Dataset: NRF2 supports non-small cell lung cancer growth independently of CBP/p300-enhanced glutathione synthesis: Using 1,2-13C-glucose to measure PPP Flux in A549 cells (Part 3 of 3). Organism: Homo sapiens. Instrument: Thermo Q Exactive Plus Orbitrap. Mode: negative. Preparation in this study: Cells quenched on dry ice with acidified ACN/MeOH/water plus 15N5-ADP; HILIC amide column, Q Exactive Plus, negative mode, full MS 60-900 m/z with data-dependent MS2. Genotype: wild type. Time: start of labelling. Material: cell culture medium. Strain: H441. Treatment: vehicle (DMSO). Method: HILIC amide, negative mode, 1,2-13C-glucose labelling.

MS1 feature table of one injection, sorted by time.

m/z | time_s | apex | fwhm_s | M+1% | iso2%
99.924 | 53 | 2.6e5 | 2 | - | -
601.533 | 53 | 1.3e5 | 5 | 52 | -
170.832 | 53 | 9.5e4 | 4 | - | -
321.174 | 53 | 2.8e5 | 2 | 26 | 19
169.877 | 53 | 2.3e5 | 4 | - | -
116.933 | 53 | 1.8e5 | 5 | - | -
319.231 | 53 | 1.2e5 | 3 | - | -
281.143 | 53 | 1.1e5 | 2 | - | -
291.200 | 53 | 1.0e5 | 2 | - | -
101.933 | 53 | 9.9e4 | 5 | - | -
100.932 | 53 | 7.5e5 | 5 | - | -
91.021 | 53 | 4.7e5 | 1 | - | -
250.145 | 53 | 2.4e5 | 4 | 18 | -
471.943 | 53 | 2.3e5 | 7 | - | -
248.998 | 53 | 1.1e5 | 4 | - | -
257.939 | 54 | 2.1e5 | 5 | - | -
530.466 | 54 | 3.7e5 | 3 | - | -
160.934 | 54 | 3.1e5 | 6 | - | -
115.920 | 54 | 2.7e5 | 6 | - | -
144.922 | 54 | 2.1e5 | 3 | - | -
134.864 | 54 | 1.0e5 | 3 | - | -
696.316 | 55 | 9.0e5 | 3 | - | -
519.406 | 55 | 4.0e5 | 3 | 33 | -
516.406 | 55 | 1.5e5 | 3 | - | -
77.258 | 55 | 9.8e4 | 2 | - | -
577.448 | 55 | 9.7e4 | 2 | - | -
529.463 | 55 | 9.8e5 | 3 | - | -
112.984 | 55 | 9.3e5 | 13 | - | -
564.345 | 55 | 7.7e5 | 3 | 29 | -
681.297 | 55 | 3.7e5 | 3 | 45 | -
146.907 | 55 | 3.3e5 | 4 | - | -
248.990 | 55 | 2.4e5 | 3 | - | -
533.421 | 55 | 2.1e5 | 3 | 52 | -
479.374 | 55 | 1.9e5 | 3 | - | -
605.479 | 55 | 1.4e5 | 2 | 45 | -
280.945 | 55 | 1.1e5 | 2 | - | -
106.040 | 55 | 7.7e5 | 1 | - | -
698.287 | 55 | 1.7e5 | 3 | - | -
415.853 | 55 | 1.1e5 | 3 | - | -
190.883 | 55 | 4.6e5 | 4 | - | -
697.319 | 55 | 2.4e5 | 3 | 22 | -
376.286 | 55 | 2.1e5 | 3 | - | -
489.395 | 55 | 1.8e5 | 3 | - | -
148.906 | 55 | 1.6e5 | 3 | - | -
200.999 | 55 | 1.6e5 | 5 | - | -
678.297 | 55 | 1.6e5 | 3 | - | -
423.312 | 55 | 1.4e5 | 2 | - | -
431.140 | 55 | 1.2e5 | 3 | - | -
467.214 | 55 | 1.1e5 | 2 | - | -
144.991 | 55 | 9.6e4 | 3 | - | -
192.883 | 56 | 3.5e5 | 3 | - | -
213.963 | 56 | 2.4e5 | 3 | - | -
595.542 | 56 | 2.3e5 | 2 | 36 | -
581.050 | 56 | 1.9e5 | 4 | - | -
253.075 | 56 | 1.8e5 | 7 | - | -
225.080 | 56 | 1.8e5 | 5 | - | -
513.220 | 56 | 1.7e5 | 2 | - | -
349.252 | 56 | 1.6e5 | 3 | - | -
251.059 | 56 | 1.5e5 | 9 | - | -
655.422 | 56 | 1.3e5 | 2 | - | -
339.327 | 56 | 6.4e5 | 2 | 27 | -
359.296 | 56 | 4.1e5 | 3 | 29 | -
521.083 | 56 | 3.7e5 | 4 | 51 | -
527.236 | 56 | 3.2e5 | 2 | 48 | -
388.816 | 56 | 1.7e5 | 2 | - | -
511.277 | 56 | 1.7e5 | 2 | - | -
367.358 | 56 | 1.5e5 | 2 | - | -
354.855 | 56 | 1.3e5 | 2 | - | -
447.135 | 56 | 1.2e5 | 3 | - | -
353.343 | 56 | 1.0e5 | 3 | - | -
356.852 | 56 | 1.0e5 | 1 | - | -
445.085 | 56 | 9.9e4 | 2 | - | -
149.009 | 56 | 6.7e5 | 2 | - | -
343.170 | 56 | 3.7e5 | 3 | - | -
352.858 | 56 | 1.8e5 | 2 | - | -
344.174 | 56 | 1.4e5 | 2 | - | -
363.185 | 56 | 1.4e5 | 5 | - | -
264.161 | 56 | 1.2e5 | 2 | - | -
390.813 | 56 | 1.2e5 | 2 | - | -
351.185 | 56 | 3.3e5 | 2 | 30 | -
92.020 | 56 | 2.5e5 | 4 | - | -
110.035 | 56 | 1.6e5 | 9 | - | -
195.138 | 56 | 1.3e5 | 3 | - | -
386.819 | 56 | 1.3e5 | 2 | - | -
450.062 | 56 | 1.2e5 | 4 | - | -
155.107 | 56 | 1.1e5 | 4 | - | -
205.159 | 57 | 1.5e6 | 2 | 17 | -
119.016 | 57 | 1.3e6 | 39 | - | -
225.062 | 57 | 1.3e6 | 3 | - | -
242.176 | 57 | 1.2e6 | 3 | 14 | -
157.122 | 57 | 1.2e6 | 5 | - | -
311.296 | 57 | 1.0e6 | 3 | 20 | -
166.040 | 57 | 9.1e5 | 3 | - | -
388.156 | 57 | 8.2e5 | 2 | 29 | -
248.985 | 57 | 6.7e5 | 14 | - | -
233.155 | 57 | 6.6e5 | 3 | 21 | -
239.129 | 57 | 5.9e5 | 3 | 17 | -
248.846 | 57 | 5.7e5 | 4 | - | -
297.280 | 57 | 4.8e5 | 3 | 23 | -
93.000 | 57 | 3.9e5 | 3 | - | -
235.064 | 57 | 3.0e5 | 2 | - | -
433.066 | 57 | 2.7e5 | 3 | - | -
248.991 | 57 | 2.5e5 | 2 | - | -
567.536 | 57 | 2.3e5 | 2 | - | -
326.270 | 57 | 2.0e5 | 4 | - | -
68.013 | 57 | 1.5e5 | 13 | - | -
309.280 | 57 | 1.2e5 | 3 | - | -
419.052 | 57 | 1.1e5 | 3 | - | -
358.993 | 57 | 1.1e5 | 6 | - | -
117.055 | 57 | 1.1e5 | 3 | - | -
227.059 | 57 | 1.0e5 | 3 | - | -
583.047 | 57 | 9.8e4 | 3 | - | -
448.064 | 57 | 6.2e5 | 4 | - | -
154.993 | 57 | 3.3e5 | 42 | - | -
277.166 | 57 | 2.5e5 | 3 | - | -
74.989 | 57 | 2.4e5 | 3 | - | -
381.195 | 57 | 1.9e5 | 3 | - | -
366.271 | 57 | 1.8e5 | 4 | - | -
439.265 | 57 | 1.8e5 | 3 | - | -
325.311 | 57 | 1.6e5 | 3 | - | -
330.273 | 57 | 1.3e5 | 2 | - | -
137.035 | 57 | 1.2e5 | 5 | - | -
227.165 | 57 | 1.0e5 | 5 | - | -
68.994 | 57 | 5.8e5 | 2 | - | -
156.998 | 57 | 2.8e5 | 25 | - | -
482.783 | 57 | 2.0e5 | 3 | - | -
132.867 | 57 | 1.9e5 | 4 | - | -
337.187 | 57 | 1.5e5 | 2 | - | -
295.264 | 57 | 1.4e5 | 4 | - | -
376.042 | 57 | 1.2e5 | 4 | - | -
212.129 | 57 | 1.2e5 | 2 | - | -
365.267 | 58 | 6.2e5 | 3 | - | -
329.270 | 58 | 4.9e5 | 3 | - | -
117.018 | 58 | 3.2e5 | 5 | - | -
303.233 | 58 | 2.7e5 | 3 | - | -
421.299 | 58 | 2.3e5 | 3 | - | -
390.240 | 58 | 2.1e5 | 3 | - | -
357.014 | 58 | 2.1e5 | 5 | - | -
508.031 | 58 | 2.0e5 | 2 | - | -
484.783 | 58 | 1.9e5 | 3 | - | -
211.134 | 58 | 1.9e5 | 3 | - | -
381.241 | 58 | 1.5e5 | 2 | - | -
158.126 | 58 | 1.4e5 | 4 | - | -
207.139 | 58 | 1.4e5 | 3 | - | -
317.072 | 58 | 1.3e5 | 3 | - | -
365.236 | 58 | 1.2e5 | 4 | - | -
126.904 | 58 | 1.1e6 | 3 | - | -
630.486 | 58 | 1.0e6 | 2 | 31 | -
658.517 | 58 | 8.0e5 | 2 | 46 | -
299.044 | 58 | 8.0e5 | 3 | - | -
492.181 | 58 | 7.9e5 | 3 | - | -
118.926 | 58 | 7.8e5 | 10 | - | -
488.238 | 58 | 7.5e5 | 2 | 26 | -
225.007 | 58 | 7.0e5 | 4 | - | -
389.077 | 58 | 5.4e5 | 2 | 27 | -
249.100 | 58 | 5.2e5 | 6 | - | -
186.113 | 58 | 4.9e5 | 3 | - | -
449.062 | 58 | 4.2e5 | 4 | - | -
300.026 | 58 | 4.2e5 | 2 | - | -
359.048 | 58 | 3.8e5 | 3 | - | -
507.031 | 58 | 3.6e5 | 4 | - | -
417.322 | 58 | 3.3e5 | 2 | - | -
369.301 | 58 | 3.2e5 | 3 | - | -
167.019 | 58 | 3.0e5 | 3 | - | -
301.023 | 58 | 2.9e5 | 2 | - | -
70.816 | 58 | 2.7e5 | 3 | - | -
261.813 | 58 | 2.6e5 | 3 | - | -
390.848 | 58 | 2.4e5 | 19 | - | -
221.154 | 58 | 1.9e5 | 2 | - | -
187.097 | 58 | 1.9e5 | 4 | - | -
399.323 | 58 | 1.9e5 | 3 | - | -
155.070 | 58 | 1.8e5 | 10 | - | -
173.118 | 58 | 1.8e5 | 4 | - | -
116.968 | 58 | 1.7e5 | 2 | - | -
343.286 | 58 | 1.6e5 | 2 | - | -
116.923 | 58 | 1.6e5 | 4 | - | -
303.013 | 58 | 1.6e5 | 5 | - | -
523.331 | 58 | 1.5e5 | 2 | - | -
412.219 | 58 | 1.3e5 | 3 | - | -
345.032 | 58 | 1.2e5 | 3 | - | -
95.979 | 58 | 1.1e5 | 10 | - | -
457.230 | 58 | 9.9e4 | 3 | - | -
224.027 | 58 | 1.6e6 | 2 | 9 | 9
219.102 | 58 | 1.3e6 | 2 | 15 | 7
237.149 | 58 | 5.1e5 | 2 | - | -
383.190 | 58 | 4.6e5 | 3 | 26 | -
279.233 | 58 | 3.9e5 | 2 | 19 | -
99.925 | 58 | 3.8e5 | 5 | - | -
277.144 | 58 | 3.7e5 | 3 | - | -
355.158 | 58 | 3.2e5 | 3 | - | -
63.808 | 58 | 3.1e5 | 2 | - | -
539.505 | 58 | 3.0e5 | 2 | - | -
259.813 | 58 | 2.6e5 | 3 | - | -
193.090 | 58 | 2.5e5 | 2 | - | -
375.024 | 58 | 2.0e5 | 3 | - | -
413.222 | 58 | 1.6e5 | 3 | - | -
165.022 | 58 | 1.6e5 | 20 | - | -
173.081 | 58 | 1.4e5 | 3 | - | -
353.210 | 58 | 1.4e5 | 3 | - | -
375.258 | 58 | 1.3e5 | 4 | - | -
225.149 | 58 | 1.3e5 | 2 | - | -
197.154 | 58 | 1.2e5 | 5 | - | -
171.874 | 58 | 1.1e5 | 8 | - | -
505.051 | 58 | 1.0e5 | 5 | - | -
298.047 | 58 | 1.2e6 | 3 | 8 | -
337.236 | 58 | 8.8e5 | 2 | 18 | -
253.217 | 58 | 6.1e5 | 3 | 16 | -
301.239 | 58 | 4.6e5 | 3 | 21 | -
410.222 | 58 | 4.0e5 | 2 | - | -
267.233 | 58 | 3.7e5 | 2 | - | -
417.251 | 58 | 3.4e5 | 3 | - | -
323.220 | 58 | 2.7e5 | 3 | - | -
433.012 | 58 | 2.7e5 | 2 | - | -
315.254 | 58 | 2.6e5 | 2 | - | -
393.268 | 58 | 2.5e5 | 2 | - | -
298.239 | 58 | 2.3e5 | 2 | - | -
403.289 | 58 | 2.2e5 | 4 | - | -
389.291 | 58 | 2.1e5 | 2 | - | -
511.473 | 58 | 1.9e5 | 2 | - | -
278.148 | 58 | 1.4e5 | 3 | - | -
183.138 | 58 | 1.3e5 | 13 | - | -
85.998 | 58 | 1.2e5 | 6 | - | -
226.007 | 58 | 1.1e5 | 3 | - | -
315.058 | 59 | 7.3e5 | 3 | 22 | -
171.102 | 59 | 4.1e5 | 5 | - | -
493.183 | 59 | 2.4e5 | 3 | - | -
285.065 | 59 | 2.3e5 | 2 | - | -
495.300 | 59 | 1.7e5 | 2 | - | -
119.034 | 59 | 1.5e6 | 9 | - | -
179.037 | 59 | 9.8e5 | 46 | 11 | -
240.064 | 59 | 7.4e5 | 3 | - | -
101.023 | 59 | 7.3e5 | 6 | - | -
95.980 | 59 | 1.9e5 | 2 | - | -
88.969 | 59 | 1.8e5 | 2 | - | -
243.053 | 59 | 1.7e5 | 2 | - | -
145.050 | 59 | 1.6e5 | 5 | - | -
111.019 | 59 | 1.0e5 | 2 | - | -
128.034 | 59 | 9.8e4 | 5 | - | -
158.060 | 59 | 6.4e5 | 3 | - | -
305.082 | 60 | 1.6e5 | 2 | - | -
106.040 | 60 | 1.0e6 | 1 | - | -
207.012 | 60 | 7.5e5 | 3 | 10 | -
213.186 | 60 | 2.8e5 | 5 | - | -
323.190 | 60 | 2.5e5 | 3 | - | -
317.212 | 60 | 2.1e5 | 4 | - | -
390.204 | 60 | 2.1e5 | 3 | - | -
116.968 | 60 | 1.5e5 | 3 | - | -
235.134 | 60 | 1.3e5 | 3 | - | -
445.200 | 60 | 1.1e5 | 3 | - | -
433.317 | 60 | 1.0e5 | 2 | - | -
454.052 | 60 | 3.6e5 | 2 | 33 | 18
387.229 | 60 | 1.7e5 | 3 | - | -
185.027 | 60 | 1.1e5 | 2 | - | -
392.847 | 60 | 2.9e5 | 6 | - | -
421.282 | 60 | 1.5e5 | 2 | - | -
448.174 | 60 | 1.2e5 | 2 | - | -
297.244 | 61 | 1.5e6 | 5 | 21 | -
277.181 | 61 | 9.5e5 | 3 | 16 | -
136.990 | 61 | 2.2e5 | 20 | - | -
249.149 | 61 | 2.1e5 | 3 | - | -
162.055 | 61 | 1.2e5 | 2 | - | -
128.996 | 61 | 1.1e5 | 3 | - | -
112.998 | 61 | 1.0e5 | 2 | - | -
138.019 | 61 | 6.4e5 | 3 | - | -
505.135 | 61 | 1.1e5 | 3 | - | -
333.220 | 61 | 2.0e5 | 3 | - | -
239.092 | 61 | 1.5e5 | 3 | - | -
439.999 | 61 | 1.1e5 | 2 | - | -
287.045 | 61 | 9.7e4 | 3 | - | -
166.040 | 62 | 1.3e6 | 3 | 8 | -
199.170 | 62 | 7.3e5 | 4 | 12 | -
149.009 | 62 | 6.5e5 | 3 | - | -
211.046 | 62 | 4.8e5 | 3 | - | -
199.006 | 62 | 2.3e5 | 3 | - | -
242.038 | 62 | 2.2e5 | 2 | - | -
116.886 | 62 | 1.6e5 | 3 | - | -
137.023 | 62 | 1.4e5 | 3 | - | -
155.107 | 62 | 1.0e5 | 5 | - | -
269.212 | 62 | 1.0e6 | 3 | 16 | -
226.061 | 62 | 5.5e5 | 3 | 20 | -
248.847 | 62 | 5.0e5 | 4 | - | -
118.029 | 62 | 1.7e5 | 6 | - | -
248.994 | 62 | 1.1e5 | 2 | - | -
208.046 | 62 | 9.9e4 | 3 | - | -
241.039 | 62 | 1.5e6 | 3 | - | -
380.033 | 62 | 7.1e5 | 2 | - | -
135.044 | 62 | 3.0e5 | 2 | - | -
243.036 | 62 | 1.8e5 | 2 | - | -
253.144 | 62 | 1.7e5 | 3 | - | -
405.250 | 62 | 1.4e5 | 3 | - | -
355.011 | 62 | 1.3e5 | 3 | - | -
295.228 | 62 | 1.1e5 | 4 | - | -
382.030 | 62 | 9.8e4 | 3 | - | -
115.075 | 62 | 8.3e5 | 6 | 6 | -
263.165 | 62 | 5.3e5 | 3 | 18 | -
144.044 | 62 | 2.4e5 | 4 | - | -
116.923 | 62 | 1.6e5 | 4 | - | -
213.055 | 62 | 1.6e5 | 3 | - | -
171.011 | 62 | 1.3e5 | 2 | - | -
159.065 | 63 | 3.2e5 | 4 | - | -
353.014 | 63 | 2.4e5 | 3 | - | -
256.961 | 63 | 1.5e5 | 7 | - | -
188.971 | 63 | 1.4e5 | 4 | - | -
309.171 | 63 | 1.4e5 | 8 | - | -
443.036 | 63 | 1.0e5 | 2 | - | -
106.040 | 63 | 7.6e5 | 1 | - | -
447.135 | 63 | 5.9e5 | 3 | 26 | -
209.969 | 63 | 1.7e5 | 3 | - | -
381.033 | 63 | 1.6e5 | 3 | - | -
136.016 | 63 | 1.1e5 | 3 | - | -
114.933 | 63 | 1.2e6 | 1 | - | -
96.959 | 63 | 1.1e6 | 3 | - | -
151.039 | 63 | 8.0e5 | 3 | 9 | -
315.229 | 63 | 2.7e5 | 3 | - | -
171.065 | 63 | 1.7e5 | 20 | - | -
249.023 | 63 | 1.6e5 | 2 | - | -
150.001 | 63 | 1.4e5 | 2 | - | -
314.930 | 63 | 1.4e5 | 9 | - | -
236.105 | 63 | 1.2e5 | 3 | - | -
532.029 | 63 | 1.1e5 | 3 | - | -
301.214 | 63 | 1.0e5 | 3 | - | -
174.954 | 63 | 9.9e4 | 5 | - | -
294.982 | 63 | 9.5e4 | 12 | - | -
121.028 | 64 | 8.8e5 | 4 | 9 | -
272.883 | 64 | 7.3e5 | 7 | - | -
82.953 | 64 | 4.2e5 | 3 | - | -
109.040 | 64 | 3.3e5 | 2 | - | -
192.911 | 64 | 2.9e5 | 6 | - | -
185.154 | 64 | 2.9e5 | 53 | - | -
107.035 | 64 | 2.2e5 | 2 | - | -
84.950 | 64 | 1.7e5 | 3 | - | -
248.080 | 64 | 1.6e5 | 4 | 37 | -
248.952 | 64 | 1.6e5 | 5 | - | -
120.056 | 64 | 1.5e5 | 2 | - | -
112.954 | 64 | 1.5e5 | 10 | - | -
119.946 | 64 | 1.3e5 | 11 | - | -
130.040 | 64 | 1.2e5 | 2 | - | -
124.051 | 64 | 1.1e5 | 3 | - | -
146.024 | 64 | 9.7e4 | 4 | - | -
134.035 | 64 | 9.7e4 | 3 | - | -
293.176 | 64 | 1.5e6 | 3 | 22 | -
195.905 | 64 | 8.1e5 | 7 | - | -
249.100 | 64 | 5.6e5 | 4 | - | -
311.223 | 64 | 2.0e5 | 4 | - | -
116.968 | 64 | 1.9e5 | 3 | - | -
356.172 | 64 | 1.8e5 | 2 | - | -
116.931 | 64 | 1.3e5 | 6 | - | -
257.176 | 64 | 1.2e5 | 4 | - | -
95.951 | 64 | 1.2e5 | 10 | - | -
159.914 | 64 | 1.2e5 | 5 | - | -
210.931 | 64 | 2.5e5 | 6 | - | -
350.861 | 64 | 1.1e5 | 6 | - | -
248.998 | 64 | 9.6e4 | 3 | - | -
241.181 | 64 | 1.6e5 | 3 | - | -
446.172 | 64 | 1.2e5 | 3 | - | -
393.101 | 64 | 9.6e4 | 3 | - | -
137.939 | 64 | 9.6e4 | 6 | - | -
271.228 | 65 | 4.7e5 | 4 | 18 | -
171.138 | 65 | 4.2e5 | 10 | - | -
99.925 | 65 | 2.9e5 | 5 | - | -
347.200 | 65 | 2.1e5 | 3 | 32 | 46
383.176 | 65 | 2.0e5 | 3 | - | -
180.102 | 65 | 1.9e5 | 3 | - | -
116.932 | 65 | 1.7e5 | 9 | - | -
385.174 | 65 | 1.3e5 | 3 | - | -
227.165 | 65 | 1.3e5 | 5 | - | -
180.033 | 65 | 1.1e5 | 3 | - | -
441.301 | 65 | 1.0e5 | 3 | - | -
196.903 | 65 | 2.1e5 | 8 | - | -
273.883 | 65 | 1.7e5 | 5 | - | -
173.003 | 65 | 1.3e5 | 9 | - | -
286.912 | 65 | 1.5e5 | 6 | - | -
119.034 | 65 | 1.5e6 | 4 | - | -
248.985 | 65 | 6.6e5 | 20 | - | -
248.846 | 65 | 5.7e5 | 4 | - | -
116.933 | 65 | 2.1e5 | 10 | - | -
248.994 | 65 | 1.3e5 | 5 | - | -
292.946 | 65 | 1.3e5 | 7 | - | -
313.931 | 66 | 2.0e5 | 4 | - | -
267.160 | 66 | 1.2e5 | 2 | - | -
110.975 | 66 | 1.4e5 | 4 | - | -
182.045 | 66 | 1.4e5 | 3 | - | -
415.234 | 66 | 1.2e5 | 3 | 43 | -
119.034 | 67 | 1.5e6 | 2 | - | -
313.239 | 67 | 1.0e5 | 4 | - | -
194.855 | 67 | 2.3e5 | 4 | - | -
328.071 | 67 | 1.1e5 | 9 | - | -
134.864 | 67 | 9.8e4 | 10 | - | -
381.882 | 67 | 9.1e5 | 15 | - | -
134.046 | 67 | 7.6e5 | 4 | - | -
383.881 | 67 | 7.1e5 | 20 | - | -
337.906 | 67 | 5.2e5 | 65 | - | -
339.904 | 67 | 2.6e5 | 16 | - | -
223.872 | 67 | 2.4e5 | 3 | - | -
560.876 | 67 | 2.3e5 | 6 | - | -
196.853 | 67 | 2.2e5 | 3 | - | -
216.853 | 67 | 2.0e5 | 3 | - | -
163.911 | 67 | 1.8e5 | 3 | - | -
199.145 | 67 | 1.4e5 | 2 | - | -
148.969 | 67 | 1.1e5 | 2 | - | -
